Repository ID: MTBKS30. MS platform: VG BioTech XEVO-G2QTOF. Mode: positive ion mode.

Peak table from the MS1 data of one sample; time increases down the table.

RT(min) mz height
3.76 433.155 3.9e2
3.76 412.222 3.9e2
3.77 433.131 3.6e2
3.77 377.062 3.5e2
3.77 918.215 3.7e2
3.77 111.020 5.0e2
3.78 225.171 7.7e2
3.78 412.218 6.4e2
3.78 295.098 3.2e2
3.78 186.954 3.6e2
3.78 377.070 7.7e2
3.79 165.054 6.2e2
3.79 433.149 5.5e2
3.79 186.958 3.7e2
3.79 169.979 3.6e2
3.79 412.212 3.3e2
3.81 359.169 3.1e2
3.81 148.044 6.4e2
3.81 171.992 3.1e2
3.81 165.056 3.9e2
3.81 148.055 3.0e2
3.81 933.270 7.0e2
3.82 197.117 5.4e2
3.82 182.985 3.2e2
3.82 918.279 3.6e2
3.82 148.049 3.5e2
3.82 650.249 4.4e2
3.82 377.068 3.9e2
3.83 932.244 5.9e2
3.83 169.977 4.1e2
3.84 648.208 6.1e2
3.84 130.969 3.2e2
3.84 918.248 2.9e2
3.84 224.161 6.7e2
3.85 650.251 2.9e2
3.85 225.150 6.0e2
3.85 932.245 5.5e2
3.85 128.950 3.8e2
3.85 171.990 3.3e2
3.85 182.988 3.1e2
3.86 158.002 3.2e2
3.86 225.148 6.8e2
3.86 171.992 3.0e2
3.86 284.128 4.5e2
3.87 186.957 4.2e2
3.87 207.141 4.4e2
3.87 916.234 3.9e2
3.87 207.132 3.1e2
3.88 632.224 3.2e2
3.88 225.150 7.6e2
3.89 465.099 8.0e2
3.89 112.018 3.2e2
3.89 111.020 6.1e2
3.89 632.211 3.4e2
3.89 207.137 5.1e2
3.89 460.184 3.0e2
3.89 304.047 5.2e2
3.89 123.081 3.8e2
3.89 449.114 3.7e2
3.89 627.168 3.6e2
3.90 128.951 3.2e2
3.90 460.174 3.2e2
3.90 314.146 4.8e2
3.90 456.194 4.8e2
3.91 343.080 4.4e2
3.91 535.140 5.0e2
3.91 449.104 5.6e2
3.91 613.182 7.9e2
3.92 301.035 4.2e2
3.92 186.954 4.8e2
3.92 581.170 3.9e2
3.92 128.950 3.3e2
3.93 449.111 4.0e2
3.93 163.136 3.6e2
3.93 932.238 2.9e2
3.93 613.163 7.9e2
3.93 563.151 3.0e2
3.94 466.103 5.5e2
3.94 209.153 5.0e2
3.94 158.001 3.7e2
3.94 370.243 5.1e2
3.95 191.142 5.0e2
3.95 363.139 4.2e2
3.95 133.101 2.9e2
3.95 163.132 6.4e2
3.95 163.126 3.3e2
3.96 627.193 2.9e2
3.96 465.095 7.6e2
3.96 128.950 4.7e2
3.96 342.213 2.9e2
3.98 465.103 3.7e2
3.98 303.056 5.2e2
3.98 112.018 3.2e2
3.98 207.135 3.0e2
3.99 343.086 3.2e2
3.99 130.966 6.3e2
4.00 171.993 3.0e2
4.00 206.082 3.7e2
4.00 169.977 4.5e2
4.00 836.277 4.2e2
4.00 163.038 6.4e2
4.01 206.085 3.2e2
4.01 343.078 3.9e2
4.01 582.155 5.9e2
4.02 209.156 3.3e2
4.02 836.304 4.5e2
4.02 449.108 4.1e2
4.02 837.294 3.1e2
4.03 163.041 5.8e2
4.03 219.104 4.7e2
4.04 582.162 4.3e2
4.04 303.045 4.1e2
4.05 111.020 6.7e2
4.06 186.954 4.0e2
4.06 169.978 3.4e2
4.07 169.974 3.0e2
4.07 503.063 5.1e2
4.08 302.040 4.9e2
4.08 272.541 5.8e2
4.08 301.037 6.4e2
4.08 186.957 4.1e2
4.09 289.073 4.4e2
4.09 169.976 3.5e2
4.09 301.041 3.7e2
4.10 209.153 3.7e2
4.10 301.030 4.3e2
4.10 112.017 3.1e2
4.10 141.957 3.1e2
4.10 467.117 4.0e2
4.10 447.096 3.8e2
4.10 191.143 3.5e2
4.11 209.154 3.2e2
4.12 191.140 3.4e2
4.13 950.131 3.7e2
4.13 448.092 7.6e2
4.14 898.189 4.5e2
4.14 447.091 4.2e2
4.14 141.960 3.0e2
4.14 274.147 5.0e2
4.14 643.175 4.1e2
4.15 898.223 6.7e2
4.15 449.053 2.9e2
4.15 448.098 6.0e2
4.15 186.955 4.6e2
4.15 292.160 3.9e2
4.16 839.298 3.4e2
4.16 643.178 3.9e2
4.16 163.040 3.3e2
4.19 821.295 3.0e2
4.19 613.197 3.0e2
4.19 315.133 5.1e2
4.19 163.038 3.0e2
4.20 595.175 6.8e2
4.20 315.135 3.9e2
4.21 465.101 3.1e2
4.21 110.019 5.5e2
4.22 186.955 4.1e2
4.23 625.178 4.2e2
4.23 834.254 4.1e2
4.23 451.118 3.6e2
4.23 581.208 6.7e2
4.23 414.236 3.2e2
4.23 169.977 4.1e2
4.24 128.951 4.5e2
4.24 112.018 3.3e2
4.25 169.976 4.1e2
4.25 171.994 3.7e2
4.25 414.231 2.9e2
4.25 111.020 7.4e2
4.25 581.191 2.9e2
4.26 625.167 3.0e2
4.26 611.165 3.2e2
4.27 287.057 3.1e2
4.27 629.183 6.6e2
4.28 552.108 3.0e2
4.28 450.105 6.8e2
4.28 629.163 4.6e2
4.28 303.053 5.5e2
4.28 371.207 4.6e2
4.28 151.114 3.2e2
4.29 511.196 8.0e2
4.29 109.101 3.2e2
4.29 450.111 5.0e2
4.29 501.211 5.2e2
4.30 611.171 7.9e2
4.30 547.218 3.5e2
4.30 591.148 3.4e2
4.30 1173.365 2.9e2
4.30 579.188 4.7e2
4.31 611.181 4.5e2
4.31 483.206 3.9e2
4.31 450.104 3.2e2
4.31 501.226 3.2e2
4.31 501.200 3.3e2
4.32 511.208 4.1e2
4.32 450.119 4.1e2
4.33 236.147 4.5e2
4.33 637.154 4.2e2
4.33 579.202 3.4e2
4.33 655.168 4.3e2
4.34 254.153 6.4e2
4.34 163.039 4.2e2
4.34 254.159 3.7e2
4.35 511.194 3.4e2
4.35 128.951 2.9e2
4.35 483.206 4.8e2
4.35 192.145 3.5e2
4.36 110.020 5.6e2
4.36 371.205 5.2e2
4.36 171.991 3.4e2
4.37 130.966 5.2e2
4.37 563.195 3.0e2
4.37 137.094 4.8e2
4.37 192.143 3.7e2
4.38 371.213 4.5e2
4.38 137.097 3.6e2
4.38 581.205 4.3e2
4.38 112.017 4.1e2
4.39 581.197 4.2e2
4.40 648.206 7.1e2
4.40 141.091 4.3e2
4.40 163.036 3.0e2
4.40 450.117 3.4e2
4.40 579.198 3.4e2
4.42 930.665 4.8e2
4.42 745.531 3.9e2
4.42 169.981 4.8e2
4.42 931.153 3.9e2
4.42 931.418 4.3e2
4.42 834.291 5.4e2
4.42 479.118 7.6e2
4.42 931.167 5.2e2
4.43 745.553 3.4e2
4.43 650.200 3.6e2
4.43 744.539 6.7e2
4.43 169.978 3.9e2
4.43 930.650 4.2e2
4.43 931.428 3.5e2
4.44 745.528 3.5e2
4.44 620.789 4.0e2
4.44 931.184 3.4e2
4.45 930.672 5.4e2
4.45 620.941 3.1e2
4.45 610.154 3.3e2
4.45 835.290 7.1e2
4.45 621.106 2.9e2
4.45 604.251 5.5e2
4.46 449.110 7.4e2
4.46 610.168 4.9e2
4.46 744.726 4.4e2
4.46 219.117 3.4e2
4.47 605.260 3.5e2
4.47 931.431 3.0e2
4.47 219.119 3.8e2
4.48 744.929 5.0e2
4.48 835.300 7.0e2
4.48 163.038 3.3e2
4.48 583.214 4.4e2
4.49 630.193 6.9e2
4.49 130.966 5.3e2
4.49 220.125 2.9e2
4.49 294.633 5.0e2
4.50 836.279 5.9e2
4.50 631.206 5.4e2
4.50 588.263 3.1e2
4.50 606.270 3.5e2
4.50 435.119 3.9e2
4.51 650.200 3.6e2
4.51 416.268 4.8e2
4.51 631.189 4.0e2
4.51 192.150 4.4e2
4.52 409.166 6.9e2
4.52 112.017 5.0e2
4.52 141.091 4.0e2
4.52 836.285 3.1e2
4.52 416.262 7.3e2
4.52 594.310 3.9e2
4.52 158.002 3.0e2
4.52 149.132 4.1e2
4.53 192.141 4.3e2
4.53 434.121 7.4e2
4.53 371.207 4.4e2
4.54 192.146 8.0e2
4.54 186.954 3.5e2
4.54 777.250 8.0e2
4.54 630.203 5.9e2
4.54 171.992 3.3e2
4.55 777.263 7.1e2
4.55 649.207 4.3e2
4.56 301.068 2.9e2
4.56 777.235 3.7e2
4.56 449.102 5.6e2
4.57 133.104 4.0e2
4.57 705.240 3.3e2
4.57 834.296 7.4e2
4.58 705.226 3.9e2
4.58 137.095 3.0e2
4.58 650.231 3.0e2
4.58 727.191 2.9e2
4.58 159.065 5.1e2
4.59 835.283 6.7e2
4.60 186.958 3.8e2
4.61 169.976 4.9e2
4.61 608.289 6.9e2
4.61 590.284 2.9e2
4.62 464.134 3.2e2
4.62 608.302 3.5e2
4.63 650.230 2.9e2
4.63 128.950 4.1e2
4.63 119.085 4.4e2
4.63 163.039 3.3e2
4.64 191.142 3.1e2
4.64 186.956 3.7e2
4.64 633.208 4.7e2
4.65 777.249 4.0e2
4.65 236.143 4.0e2
4.65 110.020 6.8e2
4.65 777.261 6.0e2
4.66 631.206 4.1e2
4.66 650.228 6.3e2
4.66 463.127 3.9e2
4.66 625.169 3.4e2
4.66 630.220 5.9e2
4.66 634.212 4.3e2
4.66 163.043 2.9e2
4.66 169.975 4.2e2
4.66 191.144 3.7e2
4.67 130.966 4.7e2
4.67 634.232 4.3e2
4.68 630.208 5.3e2
4.68 163.039 2.9e2
4.68 450.112 3.7e2
4.71 514.282 3.8e2
4.71 835.267 3.4e2
4.72 130.964 3.8e2
4.72 112.016 3.4e2
4.72 527.190 3.2e2
4.73 819.276 7.2e2
4.73 835.271 4.4e2
4.74 834.263 5.2e2
4.74 630.204 5.5e2
4.75 634.236 5.0e2
4.76 634.216 3.0e2
4.76 169.980 3.3e2
4.76 820.278 5.5e2
4.77 110.020 5.3e2
4.78 634.225 4.1e2
4.78 359.151 3.4e2
4.79 509.179 4.5e2
4.79 433.112 4.2e2
4.79 112.018 4.1e2
4.80 662.245 6.1e2
4.80 169.977 4.9e2
4.80 836.289 4.5e2
4.80 763.273 3.2e2
4.80 651.208 2.9e2
4.80 662.256 6.2e2
4.80 761.237 5.5e2
4.80 634.235 4.0e2
4.81 819.310 3.9e2
4.81 762.269 5.7e2
4.81 130.967 4.5e2
4.81 662.233 4.3e2
4.81 762.248 4.3e2
4.81 836.303 3.7e2
4.82 837.262 3.0e2
4.83 690.222 7.2e2
4.83 836.263 4.4e2
4.84 130.963 3.0e2
4.85 169.979 3.4e2
4.86 207.159 6.0e2
4.86 128.951 4.1e2
4.86 835.296 6.3e2
4.87 778.272 5.1e2
4.87 836.263 3.1e2
4.87 650.211 5.4e2
4.88 553.247 7.8e2
4.88 835.258 4.3e2
4.88 835.286 4.1e2
4.88 779.271 3.0e2
4.89 207.156 3.1e2
4.89 186.956 4.2e2
4.89 171.990 3.9e2
4.89 553.241 4.5e2
4.89 834.253 3.5e2
4.90 650.195 4.2e2
4.90 182.986 3.1e2
4.91 191.145 5.4e2
4.91 428.203 4.2e2
4.92 609.167 5.1e2
4.92 457.209 4.8e2
4.93 439.201 2.9e2
4.93 449.110 3.1e2
4.93 511.193 3.4e2
4.94 163.039 3.2e2
4.94 130.966 5.3e2
4.94 648.204 3.5e2
4.94 648.226 2.9e2
4.94 191.143 4.5e2
4.94 169.974 4.1e2
